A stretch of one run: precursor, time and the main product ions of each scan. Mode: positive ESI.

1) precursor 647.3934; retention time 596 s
135.003 24
176.065 6
647.395 100

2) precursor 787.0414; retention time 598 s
135.005 14
184.074 42
447.292 7
505.338 6
787.039 100

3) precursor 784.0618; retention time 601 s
117.093 29
135.002 33
146.981 36
184.076 100
389.252 26
447.294 33
505.334 55
621.419 34
679.463 41
737.507 22

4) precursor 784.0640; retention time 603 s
135.005 65
157.103 35
184.073 100
389.248 37
447.294 43
505.334 50
621.423 47
622.428 44
679.461 46
782.564 42

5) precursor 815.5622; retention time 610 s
135.005 6
184.074 33
185.077 6
447.299 8
815.563 100

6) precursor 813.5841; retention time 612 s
117.092 46
175.134 49
184.075 100
315.007 48
447.290 47
563.380 46

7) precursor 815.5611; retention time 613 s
117.091 2
135.004 6
184.073 9
184.890 2
389.248 4
505.334 2
563.380 5
679.465 3
738.504 3
815.563 100

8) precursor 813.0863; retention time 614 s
135.003 45
184.073 100
244.167 33
389.245 47
447.298 35
505.332 51
621.422 29
679.476 28
737.507 35

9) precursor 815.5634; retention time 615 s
117.090 2
135.007 2
184.075 8
389.251 3
447.292 4
505.337 4
621.422 3
679.473 3
815.562 100

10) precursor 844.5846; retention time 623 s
135.001 12
389.251 6
505.327 6
844.582 100

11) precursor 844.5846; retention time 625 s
505.330 4
844.583 100

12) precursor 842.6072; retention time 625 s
135.003 100
737.501 75

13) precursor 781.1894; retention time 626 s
135.003 12
184.890 6
355.073 6
357.068 7
359.025 6
371.097 5
781.189 100

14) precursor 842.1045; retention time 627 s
135.002 100
315.018 58
447.290 60

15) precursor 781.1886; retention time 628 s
285.009 5
287.008 5
299.062 8
355.072 8
356.070 4
357.069 7
358.067 4
359.031 6
361.025 3
781.189 100

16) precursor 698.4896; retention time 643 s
135.004 26
176.065 7
256.913 5
268.820 5
698.488 100

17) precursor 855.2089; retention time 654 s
223.063 8
299.063 14
300.065 7
355.071 29
356.072 19
357.069 20
359.030 16
361.028 9
373.094 8
855.209 100

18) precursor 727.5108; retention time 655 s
132.987 6
135.003 11
216.928 4
270.980 5
727.508 100

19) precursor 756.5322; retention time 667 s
132.986 8
134.018 6
135.003 26
756.528 100

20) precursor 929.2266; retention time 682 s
223.061 11
299.061 18
355.069 33
356.074 20
357.072 16
359.027 17
372.100 11
429.085 12
431.086 10
929.228 100

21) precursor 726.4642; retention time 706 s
135.002 3
162.050 2
315.006 4
685.438 100
686.440 47
687.447 12

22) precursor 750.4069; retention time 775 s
135.004 20
270.978 13
709.380 100
710.385 63
711.378 48
712.385 20

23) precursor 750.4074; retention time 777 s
132.990 2
135.003 6
270.977 4
368.938 2
693.355 2
709.382 100
710.384 47
711.382 56
712.387 13
713.382 2

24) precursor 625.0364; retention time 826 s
393.971 2
413.976 2
415.973 2
455.987 2
475.994 2
477.990 4
540.006 11
558.018 4
622.029 100
623.032 17

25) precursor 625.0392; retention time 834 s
393.970 3
413.976 2
415.971 2
455.987 2
475.994 3
477.990 5
540.006 11
558.016 4
622.029 100
623.032 17

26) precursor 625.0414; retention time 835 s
393.971 2
413.977 2
455.986 2
475.993 3
477.989 4
540.006 10
541.010 2
558.015 4
622.029 100
623.032 18

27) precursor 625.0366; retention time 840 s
393.971 2
413.976 2
455.986 2
475.993 3
477.988 4
540.006 11
541.008 2
558.016 4
622.029 100
623.032 18

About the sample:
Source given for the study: food metagenome
Acquired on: maXis
Preparation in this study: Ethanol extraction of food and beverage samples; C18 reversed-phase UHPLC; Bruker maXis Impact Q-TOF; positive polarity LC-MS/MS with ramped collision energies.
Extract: ethanol
Material: food and beverage
Method: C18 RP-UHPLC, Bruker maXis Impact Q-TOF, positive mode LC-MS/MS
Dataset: Global Foodomics dataset 3500
